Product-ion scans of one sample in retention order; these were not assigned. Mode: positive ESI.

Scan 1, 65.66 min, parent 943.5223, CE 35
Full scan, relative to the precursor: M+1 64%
Abundant, 33-100%	524.3023 / 673.2787 / 781.3568 / 907.3102 / 927.4067

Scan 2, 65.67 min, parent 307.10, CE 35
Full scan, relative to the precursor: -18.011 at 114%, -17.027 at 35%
Low abundance, 0-8%	130.8946 / 145.9780 / 224.2456 / 229.0175 / 233.0444 / 243.2372 / 245.1812 / 258.9614 / 278.2136 / 289.8888 / 298.2549
Less abundant, 8-33%	145.0441 / 217.1370 / 241.0129 / 261.2038 / 263.1502
Abundant, 33-100%	270.9472 / 289.0433

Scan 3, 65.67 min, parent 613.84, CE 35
Low abundance, 0-8%	517.6898
Less abundant, 8-33%	249.1019 / 285.2672
Abundant, 33-100%	443.4011

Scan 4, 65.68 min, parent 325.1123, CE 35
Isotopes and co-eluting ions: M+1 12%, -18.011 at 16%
Low abundance, 0-8%	153.0674 / 184.0474 / 201.9051 / 228.8995 / 229.9763 / 235.9058 / 239.2338 / 242.0725 / 249.1790 / 265.9740 / 271.8167 / 274.7736 / 282.0363 / 312.7095
Less abundant, 8-33%	126.8697 / 214.7910 / 227.0598 / 248.1801 / 267.1588 / 298.2145 / 316.6955
Abundant, 33-100%	269.2361 / 270.1755 / 290.0933 / 308.1520

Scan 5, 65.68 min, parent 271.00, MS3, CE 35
Low abundance, 0-8%	213.2620 / 228.7687
Less abundant, 8-33%	123.1549 / 126.9716 / 160.9577 / 184.9559 / 223.3257
Abundant, 33-100%	173.2420 / 210.7047 / 243.2159 / 253.1981

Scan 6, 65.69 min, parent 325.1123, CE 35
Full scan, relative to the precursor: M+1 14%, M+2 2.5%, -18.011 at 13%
Low abundance, 0-8%	144.8121 / 163.9100 / 212.9199 / 219.8312 / 222.1260 / 229.2213 / 236.0112 / 262.1807 / 280.3310 / 283.2118 / 285.0717 / 296.2003 / 298.1282 / 305.2374 / 307.3242
Less abundant, 8-33%	259.7442 / 268.1631 / 270.1895 / 272.0867 / 308.3191
Abundant, 33-100%	269.2847 / 290.0679

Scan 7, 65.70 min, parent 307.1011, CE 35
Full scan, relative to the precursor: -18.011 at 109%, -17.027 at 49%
Low abundance, 0-8%	126.9714 / 132.8638 / 139.0699 / 146.9279 / 153.0950 / 160.8099 / 162.9440 / 179.1726 / 179.9854 / 194.9372 / 213.2257 / 219.0683 / 229.1620 / 233.0870 / 245.1553 / 265.2030 / 292.1919
Less abundant, 8-33%	200.8966 / 217.1975 / 242.9935 / 247.0559 / 261.1265 / 270.9857 / 297.8957
Abundant, 33-100%	145.0724 / 289.1267

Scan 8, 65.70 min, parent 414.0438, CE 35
Low abundance, 0-8%	173.9337 / 192.1316 / 239.7454 / 242.2904 / 245.2443 / 249.2202 / 253.0216 / 255.0079 / 257.2113 / 263.2926 / 270.9967 / 275.7390 / 283.1810 / 285.1424 / 293.2150 / 294.0190 / 297.0070 / 309.0524 / 311.0151 / 326.2374 / 351.3010 / 353.2596 / 357.3978 / 364.0413 / 377.3077 / 388.0115
Less abundant, 8-33%	228.8993 / 306.0179 / 319.0054 / 325.1511 / 340.1724 / 359.8406 / 378.3412
Abundant, 33-100%	324.0937 / 395.3937 / 396.4191

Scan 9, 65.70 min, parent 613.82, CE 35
Low abundance, 0-8%	277.1229
Less abundant, 8-33%	257.2710 / 339.0817 / 350.2186 / 431.0420 / 433.1443 / 455.3970 / 493.1780 / 502.5724 / 515.5948 / 525.3362 / 535.3107 / 547.3143 / 553.6155 / 556.1642 / 568.0771 / 569.4095 / 570.6837
Abundant, 33-100%	211.1131 / 270.7842 / 312.2130 / 392.1974 / 411.3985 / 445.0439 / 474.7814 / 504.7647 / 523.4210 / 554.2383 / 578.0415 / 596.4622

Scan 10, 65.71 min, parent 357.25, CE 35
Low abundance, 0-8%	149.1794 / 187.0636 / 213.1499 / 223.1180 / 241.1658 / 244.1401 / 266.9971 / 269.2445 / 318.7433 / 321.2975 / 348.3459
Abundant, 33-100%	339.2632

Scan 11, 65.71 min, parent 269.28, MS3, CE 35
Less abundant, 8-33%	184.1028 / 214.2555 / 253.3495
Abundant, 33-100%	212.2162 / 213.1048

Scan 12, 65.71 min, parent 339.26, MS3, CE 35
Low abundance, 0-8%	109.0136 / 121.1757 / 132.8978 / 135.1526 / 146.9584 / 161.1408 / 175.0042 / 218.9659 / 221.3804 / 228.4343 / 239.1588 / 243.1253 / 245.1478 / 251.0827 / 253.5318 / 257.0551 / 292.8221 / 293.4339 / 296.9959 / 301.2600 / 303.5071 / 310.9777
Less abundant, 8-33%	187.0112 / 203.3696 / 286.5170 / 312.1076
Abundant, 33-100%	321.3577

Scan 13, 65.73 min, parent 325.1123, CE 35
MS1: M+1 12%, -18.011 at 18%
Low abundance, 0-8%	98.9541 / 126.9538 / 163.0809 / 199.0760 / 213.0304 / 246.7824 / 252.8280 / 276.0304 / 279.0068
Less abundant, 8-33%	258.7752 / 271.0012 / 307.0475
Abundant, 33-100%	268.1730 / 269.2108 / 288.8534

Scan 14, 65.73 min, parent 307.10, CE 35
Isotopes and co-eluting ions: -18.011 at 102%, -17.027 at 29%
Low abundance, 0-8%	116.8916 / 126.9104 / 131.1281 / 137.0184 / 152.9631 / 177.1375 / 179.1848 / 201.2024 / 212.9498 / 247.1249 / 277.1525 / 279.7554 / 292.2400
Less abundant, 8-33%	211.1528 / 216.9644 / 229.1575 / 241.1341 / 253.2664 / 257.8108 / 271.1430
Abundant, 33-100%	145.0304 / 289.0358

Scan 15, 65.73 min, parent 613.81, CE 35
Less abundant, 8-33%	260.0495 / 268.9508 / 323.3992 / 381.1405 / 408.2162 / 411.4554 / 426.7690 / 429.0219 / 433.1964 / 438.2513 / 452.1827 / 454.3954 / 528.1203 / 552.9165 / 553.5960 / 598.5558
Abundant, 33-100%	431.1606 / 432.3999 / 445.0784 / 569.7612 / 577.2434 / 579.4647 / 585.1619 / 595.0115 / 595.9570

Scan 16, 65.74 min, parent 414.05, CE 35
Low abundance, 0-8%	150.0151 / 159.1571 / 164.9464 / 193.1368 / 262.1336 / 276.0001 / 280.3223 / 286.1876 / 293.8813 / 296.2581 / 325.9334 / 339.2061 / 339.9939 / 341.1442
Less abundant, 8-33%	171.1267 / 243.1822 / 250.2795 / 267.9652 / 273.2116 / 285.0940 / 288.1232 / 301.1149 / 311.0484 / 356.3197 / 364.9797 / 377.2779
Abundant, 33-100%	283.1230 / 324.1502 / 325.2603 / 353.4235 / 396.3638

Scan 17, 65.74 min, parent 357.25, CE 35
Low abundance, 0-8%	253.2354 / 283.0527 / 285.9716 / 321.3046 / 348.3871
Abundant, 33-100%	339.2724

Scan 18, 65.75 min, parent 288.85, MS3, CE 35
Abundant, 33-100%	214.9265 / 271.4539

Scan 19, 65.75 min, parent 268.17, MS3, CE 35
Low abundance, 0-8%	166.1268 / 184.0842
Less abundant, 8-33%	252.0804
Abundant, 33-100%	212.1351

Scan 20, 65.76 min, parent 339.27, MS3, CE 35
Low abundance, 0-8%	135.1172 / 213.0432 / 220.9747 / 223.2417 / 253.2450 / 269.0042 / 277.1323
Less abundant, 8-33%	146.9824 / 187.2321
Abundant, 33-100%	321.2890

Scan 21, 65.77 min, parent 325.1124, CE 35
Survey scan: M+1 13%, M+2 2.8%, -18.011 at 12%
Low abundance, 0-8%	127.0452 / 144.8845 / 193.0023 / 212.0566 / 216.9295 / 223.2047 / 229.1132 / 246.8411 / 259.2871
Less abundant, 8-33%	162.9742 / 270.9671 / 307.1600
Abundant, 33-100%	268.1081 / 269.2167 / 288.7923

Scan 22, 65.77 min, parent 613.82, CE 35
Low abundance, 0-8%	519.2236 / 552.1851 / 553.3375 / 559.5724
Less abundant, 8-33%	287.3553 / 362.4028 / 401.3818 / 424.0911 / 432.7829 / 434.0581 / 450.4716 / 451.1793 / 468.2608 / 487.6611 / 494.0917 / 539.4708 / 563.2430 / 574.8337 / 577.2656
Abundant, 33-100%	443.4205 / 515.7559 / 548.6248 / 581.5137 / 595.3290 / 596.2999 / 602.7905

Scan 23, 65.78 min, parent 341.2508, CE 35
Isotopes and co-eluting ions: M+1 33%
Low abundance, 0-8%	247.2379 / 253.1863 / 326.0037
Less abundant, 8-33%	307.1321
Abundant, 33-100%	325.2312

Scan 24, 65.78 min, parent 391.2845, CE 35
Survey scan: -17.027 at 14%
Low abundance, 0-8%	120.0068 / 155.0466 / 166.2032 / 220.0234 / 240.1019 / 262.0284 / 280.1343 / 303.3535
Less abundant, 8-33%	127.1003 / 141.0406 / 197.0280 / 216.9651 / 228.9110 / 248.3137 / 261.0378 / 264.1907 / 288.9117 / 292.1813 / 295.0965 / 319.9387 / 328.3379 / 336.8534 / 350.2957 / 356.2122 / 364.2262 / 383.2129
Abundant, 33-100%	149.0320 / 166.8679 / 267.2419 / 360.2441 / 374.3209

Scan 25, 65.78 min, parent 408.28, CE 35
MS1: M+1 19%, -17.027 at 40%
Low abundance, 0-8%	125.0666 / 135.1513 / 156.0160 / 158.1187 / 182.2343 / 183.0742 / 202.1510 / 226.9660 / 228.1133 / 237.7719 / 239.0278 / 256.2427 / 262.2231 / 276.2240 / 306.1799 / 316.0420 / 324.2655 / 328.3622 / 330.3398 / 335.0055 / 336.2310 / 337.2249 / 353.2656 / 356.9971 / 359.2118 / 372.3643 / 378.2947 / 380.3440 / 399.3214
Less abundant, 8-33%	320.3165 / 346.2809 / 348.2760 / 362.1619 / 364.3737 / 391.2883
Abundant, 33-100%	390.3217

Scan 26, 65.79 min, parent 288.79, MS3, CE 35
Abundant, 33-100%	210.7592 / 271.2643

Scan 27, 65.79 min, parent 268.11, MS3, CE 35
Low abundance, 0-8%	252.4813
Abundant, 33-100%	212.1468

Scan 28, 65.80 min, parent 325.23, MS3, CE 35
Low abundance, 0-8%	94.8415 / 96.9983 / 120.9696 / 123.1190 / 136.9204 / 141.2267 / 143.0742 / 155.0422 / 169.0032 / 169.7966 / 173.1176 / 183.2560 / 185.2211 / 195.0441 / 196.9440 / 198.1959 / 199.1468 / 223.2094 / 225.2565 / 241.3593 / 246.0355 / 265.3135 / 269.2220 / 289.3515
Less abundant, 8-33%	171.0445 / 211.2440 / 247.2554
Abundant, 33-100%	307.3076

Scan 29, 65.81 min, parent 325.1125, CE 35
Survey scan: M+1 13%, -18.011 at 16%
Low abundance, 0-8%	145.0307 / 192.2411 / 210.9810 / 212.0783 / 223.1748 / 240.2870 / 246.9350 / 259.1675 / 288.2255
Less abundant, 8-33%	162.8330 / 253.0112 / 271.0259 / 307.1517
Abundant, 33-100%	268.1462 / 269.2568 / 288.8293

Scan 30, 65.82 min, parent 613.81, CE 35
Low abundance, 0-8%	357.3965
Less abundant, 8-33%	299.1954 / 390.1174 / 450.3135 / 483.9464 / 500.3417 / 523.3269 / 594.4357
Abundant, 33-100%	378.2068 / 596.2524

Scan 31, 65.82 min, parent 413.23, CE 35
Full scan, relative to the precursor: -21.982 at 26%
Low abundance, 0-8%	249.1208 / 252.9423 / 288.7597 / 296.2480 / 369.3031 / 394.4232 / 396.4664
Less abundant, 8-33%	207.2197 / 265.3339 / 269.0236 / 279.3052 / 282.1669 / 291.0896 / 309.1880 / 322.8364 / 325.2048 / 341.1771 / 367.0835 / 377.1695
Abundant, 33-100%	327.2612 / 328.0580 / 395.4293

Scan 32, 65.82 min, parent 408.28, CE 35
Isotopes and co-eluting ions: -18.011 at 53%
Low abundance, 0-8%	168.9877 / 183.9473 / 186.0804 / 203.9343 / 206.9809 / 209.8918 / 251.2709 / 261.2457 / 262.9701 / 264.2941 / 307.3835 / 329.0258 / 332.2997 / 334.8246 / 347.3838 / 355.1519 / 370.2230 / 377.2468 / 378.4587 / 391.9057
Less abundant, 8-33%	276.9480 / 318.2739 / 333.0707 / 344.3384 / 346.3650 / 348.3051 / 349.1907 / 361.1409 / 364.4003 / 372.0147 / 383.0521 / 391.1904 / 402.1444
Abundant, 33-100%	390.1601

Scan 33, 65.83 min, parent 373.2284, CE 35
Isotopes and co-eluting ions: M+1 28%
Low abundance, 0-8%	110.9714 / 125.0397 / 151.0249 / 200.8810 / 224.9321 / 234.9921 / 242.8558 / 249.7688 / 280.2530 / 283.3048 / 301.2103 / 306.2960 / 313.3353 / 327.3994
Less abundant, 8-33%	160.9650 / 175.0771 / 211.0591 / 329.0206 / 337.2225
Abundant, 33-100%	355.0941

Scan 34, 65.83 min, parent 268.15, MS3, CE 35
Low abundance, 0-8%	252.1523
Abundant, 33-100%	212.0261

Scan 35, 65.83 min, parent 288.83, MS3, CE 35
Less abundant, 8-33%	207.1475 / 252.9735
Abundant, 33-100%	222.9144 / 271.2100

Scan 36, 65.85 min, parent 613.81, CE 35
Less abundant, 8-33%	303.1753 / 362.3500 / 373.1841 / 450.2853 / 493.5723 / 568.0662 / 577.1494 / 578.3264 / 599.1159
Abundant, 33-100%	255.1547 / 428.1010 / 468.3522 / 554.2358 / 559.1507 / 595.2623

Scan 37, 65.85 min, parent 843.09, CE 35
Less abundant, 8-33%	479.1793 / 543.4231 / 576.8471 / 663.4570 / 710.3063 / 759.4460 / 781.5987 / 784.4504 / 799.7421 / 801.4070 / 808.5958
Abundant, 33-100%	467.2136 / 646.0217 / 714.9244 / 726.5545 / 762.1633 / 792.7914 / 825.1636 / 834.5369 / 835.9755

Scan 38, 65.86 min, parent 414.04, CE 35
Low abundance, 0-8%	179.1906 / 179.9206 / 200.7928 / 212.1848 / 215.0039 / 255.3022 / 257.0278 / 285.1507 / 288.1288 / 291.3502 / 326.2055 / 327.2170 / 328.0626 / 333.1609 / 359.1387 / 367.2204 / 377.7914
Less abundant, 8-33%	212.8433 / 253.2919 / 256.2315 / 265.2423 / 293.1544 / 294.0964 / 297.0700 / 299.0444 / 301.3058 / 311.0885 / 313.3076 / 325.3678 / 341.1966 / 353.4041 / 354.4034 / 391.3446
Abundant, 33-100%	323.9374 / 395.3065 / 396.1938

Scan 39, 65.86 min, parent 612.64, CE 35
Abundant, 33-100%	424.1790 / 559.4561 / 565.9612 / 568.5420 / 595.4612

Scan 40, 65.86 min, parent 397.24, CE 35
Low abundance, 0-8%	253.2775 / 269.0496 / 283.2371 / 303.2471 / 309.3524 / 337.0499 / 339.2545 / 349.0085 / 380.3658
Abundant, 33-100%	379.3592

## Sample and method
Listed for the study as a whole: food metagenome, blank sample
Acquired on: LTQ-FT (Thermo Fisher Scientific)
Sample: organism: food metagenome; food: Honey
Project: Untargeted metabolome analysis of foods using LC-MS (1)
